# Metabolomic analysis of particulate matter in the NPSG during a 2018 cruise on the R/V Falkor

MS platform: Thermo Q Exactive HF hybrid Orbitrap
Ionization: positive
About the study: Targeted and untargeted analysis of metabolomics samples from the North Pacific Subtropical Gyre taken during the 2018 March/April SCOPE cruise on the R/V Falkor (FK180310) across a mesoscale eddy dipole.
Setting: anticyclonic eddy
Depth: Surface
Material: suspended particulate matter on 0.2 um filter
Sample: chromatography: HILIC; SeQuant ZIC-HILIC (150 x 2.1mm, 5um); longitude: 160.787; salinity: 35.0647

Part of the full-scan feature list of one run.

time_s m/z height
559 446.054 1.9e6
559 444.057 1.6e6
559 177.044 1.3e6
559 553.059 1.2e6
559 115.087 1.2e6
559 448.051 1.2e6
559 707.076 1.1e6
559 342.044 1.1e6
559 716.062 9.6e5
559 103.087 8.8e5
559 285.047 8.6e5
559 391.053 8.1e5
559 95.044 8.1e5
559 198.004 7.9e5
559 721.055 6.7e5
559 94.546 6.0e5
559 442.060 5.7e5
559 287.044 5.3e5
559 283.050 5.2e5
559 181.038 4.6e5
559 164.128 4.4e5
559 450.048 4.3e5
559 164.960 4.3e5
559 660.064 4.1e5
559 137.063 4.0e5
559 130.098 3.9e5
560 499.057 1.3e6
560 501.054 9.0e5
560 393.050 8.4e5
562 554.057 1.1e6
562 170.994 1.0e6
562 60.064 1.0e6
562 497.060 9.8e5
562 156.978 5.0e5
562 117.114 3.6e5
563 172.991 8.6e5
567 179.074 1.9e6
571 245.113 6.8e5
572 154.980 2.0e6
572 166.957 4.8e5
573 156.984 1.1e6
574 115.958 5.0e5
576 198.011 9.1e5
576 289.929 8.1e5
576 287.932 5.6e5
577 258.110 8.7e5
578 176.092 5.5e5
580 141.006 4.3e6
580 159.017 1.2e6
580 142.007 4.8e5
580 99.980 3.8e5
581 182.033 6.9e6
581 198.997 8.0e5
581 93.074 5.0e5
581 240.023 4.5e5
582 80.948 5.5e5
583 90.056 3.7e5
584 193.053 1.9e6
585 197.009 6.9e5
585 313.000 6.6e5
586 123.041 3.7e7
586 181.031 4.2e6
586 183.029 1.2e6
586 157.074 8.9e5
586 225.021 8.1e5
586 199.042 6.5e5
586 239.021 6.2e5
586 158.015 5.1e5
587 82.014 2.6e6
587 140.004 6.2e5
591 138.091 3.3e6
591 128.954 2.9e6
591 118.087 2.3e6
591 74.097 1.7e6
591 62.982 1.3e6
591 87.092 1.2e6
591 64.016 1.1e6
591 101.071 9.9e5
591 186.944 8.6e5
591 75.056 8.3e5
591 120.973 8.0e5
591 111.092 7.9e5
591 152.071 7.0e5
591 132.102 6.7e5
591 98.072 5.2e5
591 139.972 5.1e5
591 113.108 4.6e5
591 104.107 4.3e5
591 171.113 4.2e5
593 209.048 1.3e6
593 100.076 4.8e5
593 269.011 3.8e5
595 164.067 1.7e7
595 165.067 1.8e6
595 124.044 1.5e6
598 84.012 4.7e5
599 147.076 7.1e6
600 130.050 4.1e6
600 84.045 1.0e6
600 286.113 4.5e5
601 62.061 5.6e6
603 94.546 4.7e5
603 360.150 3.8e5
604 372.190 7.5e5
605 97.065 7.3e5
605 312.041 6.0e5
606 333.129 1.1e6
615 104.071 1.5e6
641 166.046 1.1e6
641 353.056 5.8e5
643 367.094 9.7e5
647 309.041 4.4e5
649 118.065 4.2e5
650 83.015 3.8e5
653 148.060 1.8e6
653 130.050 4.2e5
658 372.190 5.6e5
668 128.954 2.3e6
669 141.051 5.8e6
671 100.025 2.0e6
673 128.954 9.3e5
673 62.982 5.0e5
676 143.049 8.8e5
678 155.982 5.1e5
699 128.954 8.2e5
699 62.982 4.1e5
706 128.954 6.9e6
706 62.982 1.9e6
706 120.973 1.1e6
719 128.954 1.7e7
719 186.944 2.5e6
719 353.936 8.3e5
719 120.973 7.6e5
719 62.982 6.8e5
719 272.970 3.7e5
720 62.061 4.3e6
726 128.954 6.3e6
726 186.944 8.5e5
728 111.081 6.0e5
735 128.954 3.9e6
735 62.982 1.5e6
735 120.973 9.5e5
741 128.954 2.9e6
741 122.007 2.8e6
741 62.982 1.4e6
741 120.973 1.3e6
741 186.944 6.4e5
763 151.035 4.5e5
763 114.092 3.9e5
764 296.046 1.2e6
766 312.041 5.4e5
768 128.954 5.7e6
768 62.982 2.1e6
768 120.973 1.2e6
779 224.979 5.2e5
780 94.546 4.1e5
783 223.977 3.8e5
784 212.095 1.7e6
785 250.988 1.5e7
785 244.024 9.8e6
785 221.008 2.8e6
785 246.021 1.7e6
785 265.004 1.3e6
785 338.342 8.7e5
788 142.939 1.7e6
788 252.977 1.3e6
788 470.882 1.0e6
788 235.950 4.4e5
788 367.971 4.1e5
789 252.965 6.2e5
790 292.942 1.4e6
790 494.869 1.4e6
790 245.025 1.3e6
790 368.943 1.3e6
790 367.959 9.1e5
790 448.899 6.7e5
790 596.898 5.2e5
790 223.005 4.5e5
790 365.011 4.1e5
791 133.028 1.7e7
791 465.926 1.1e7
791 580.920 3.7e6
791 363.016 3.2e6
791 695.914 3.0e6
791 478.010 2.6e6
791 593.004 2.5e6
791 230.995 1.9e6
791 366.910 1.2e6
791 420.901 8.7e5
791 135.024 8.5e5
791 250.018 6.9e5
791 333.969 5.5e5
792 202.997 9.2e6
792 248.022 7.7e6
792 276.965 6.3e6
792 391.958 5.9e6
792 350.932 4.3e6
792 317.991 2.6e6
792 294.975 1.2e6
792 810.908 1.1e6
792 822.992 7.6e5
792 293.991 6.5e5
792 94.546 5.8e5
792 709.994 4.4e5
793 707.998 1.6e6
793 218.975 1.3e6
793 481.904 9.1e5
793 496.866 6.4e5
793 469.918 3.9e5
797 142.939 4.5e5
803 260.001 1.3e6
805 144.982 2.2e6
805 137.983 2.8e6
805 142.939 1.9e6
805 268.014 1.1e6
805 396.914 7.3e5
805 322.947 4.5e5
805 472.879 3.9e5
809 146.980 1.0e6
814 123.081 1.4e6
814 169.086 7.4e5
814 282.279 4.3e5
814 227.128 3.8e5
815 142.939 6.8e5
816 384.934 3.8e5
819 183.102 3.7e5
824 284.004 3.8e5
828 95.086 4.2e5
833 296.046 1.2e6
833 312.041 3.8e5
835 142.939 3.4e6
835 224.979 2.5e6
839 142.939 3.8e5
866 128.954 4.3e6
866 62.982 1.3e6
866 120.973 9.2e5
866 186.944 6.9e5
866 142.939 6.4e5
876 166.046 1.1e6
879 62.982 4.1e6
879 122.007 2.6e6
879 120.973 2.1e6
879 64.017 4.5e5
879 223.945 3.7e5
899 182.032 6.0e5
904 183.029 6.7e5
951 94.546 3.7e5
964 84.012 4.5e5
965 61.040 8.5e5
976 82.014 2.3e6
1018 181.031 2.4e6
1023 239.022 4.0e5
1030 158.015 4.5e5
1030 140.004 3.9e5
1031 313.000 4.4e5
1046 225.021 5.3e5
1056 197.009 7.8e5
1056 199.042 4.8e5
1099 155.982 6.6e5
1120 128.954 4.3e6
1120 186.944 9.6e5
1120 62.982 5.0e5
1133 100.025 2.9e6
1141 151.035 6.1e5
1145 97.992 3.2e6
1149 139.018 3.3e6
1172 96.958 7.4e5
1173 122.007 4.2e6
1173 137.984 5.7e5
1174 163.033 4.8e5
1174 244.935 4.2e5
1174 161.999 3.9e5
1175 162.929 1.1e6
1175 284.927 5.4e5
1176 120.973 4.6e6
1176 61.040 7.3e5
1176 136.950 5.5e5
1178 203.956 4.0e5
1180 186.944 9.1e6
1180 202.922 1.9e6
1182 268.893 1.4e6
1183 226.937 6.5e6
1183 114.092 4.2e5
1184 188.942 1.3e6
1184 74.097 7.9e5
1185 308.886 9.6e5
1185 252.917 6.1e5
1186 94.546 4.1e5
1189 292.908 6.7e6
1189 358.880 4.5e6
1189 530.815 1.4e6
1189 465.846 5.4e5
1189 400.870 4.2e5
1189 372.894 4.1e5
1190 424.852 8.1e5
1191 122.097 1.3e6
1195 464.845 2.8e6
1195 122.007 2.1e6
1195 332.901 1.1e6
1195 272.970 4.6e5
1196 398.873 2.5e6
1196 374.857 9.2e5
1199 62.061 1.6e6
1201 570.810 1.3e6
1201 504.837 5.9e5
1203 676.774 5.7e5
1203 399.874 4.1e5
1203 531.817 4.0e5
1204 414.850 4.6e5
1204 546.795 3.9e5
1207 83.061 7.5e5
1216 120.973 2.3e6
1220 224.913 3.9e5
1224 480.820 4.4e5
1229 102.034 3.7e5
1230 104.009 4.3e5
1234 608.802 3.7e5
1242 572.809 3.8e5
1243 170.950 5.5e5
1246 625.796 5.2e5
1249 583.811 7.4e5
1249 169.950 7.4e5
1250 678.776 4.9e5
1251 770.314 6.8e5
1253 94.546 4.7e5
1255 884.795 3.1e6
1255 826.739 1.2e6
1256 274.936 3.9e6
1256 842.804 2.5e6
1256 843.305 7.0e5
1256 812.305 6.4e5
1256 94.546 6.3e5
1256 553.814 6.0e5
1257 380.875 2.8e7
1257 464.883 1.1e7
1257 800.813 6.4e6
1257 758.821 3.4e6
1257 778.831 3.2e6
1257 559.856 1.8e6
1257 717.833 1.1e6
1257 403.886 8.7e5
1257 729.794 8.0e5
1257 571.851 8.0e5
1257 487.843 6.4e5
1257 381.904 6.2e5
1257 709.784 5.8e5
1257 823.295 4.6e5
1258 541.819 1.4e6
1258 789.822 1.2e6
1258 550.838 9.4e5
1258 718.802 9.1e5
1258 740.784 5.2e5
1258 477.844 4.9e5
1258 526.834 4.5e5
1258 677.815 4.4e5
1258 382.905 3.8e5
1259 530.831 4.5e6
1259 720.776 2.1e6
1259 634.820 1.1e6
1259 625.795 7.4e5
1259 297.922 6.8e5
1259 711.757 5.1e5
1259 65.020 4.7e5
1259 666.321 3.8e5
1261 157.084 4.9e5
1261 408.869 3.9e5
1262 519.839 1.0e6
1262 579.866 7.5e5
1262 855.766 5.8e5
1262 129.332 4.9e5
1262 413.861 3.8e5
1263 341.886 1.8e6
1263 864.784 1.3e6
1263 749.803 1.2e6
1263 447.850 1.1e6
1263 319.904 1.0e6
1263 605.793 8.7e5
1263 487.868 7.3e5
1263 435.856 6.7e5
1263 128.577 5.5e5
1263 865.286 3.7e5
1264 486.839 1.1e7
1264 676.811 4.7e6
1264 592.803 3.3e6
1264 780.802 1.9e6
1264 782.776 1.8e6
1264 581.838 1.5e6
1264 623.829 1.4e6
1264 791.794 1.1e6
1264 875.776 7.1e5
1264 813.776 6.4e5
1264 686.332 5.9e5
1264 834.285 3.9e5
1264 296.918 1.7e7
1264 380.900 1.1e7
1264 208.939 7.5e6
1264 212.936 6.1e6
1264 130.958 3.0e6
1264 358.893 2.6e6
1264 643.839 2.6e6
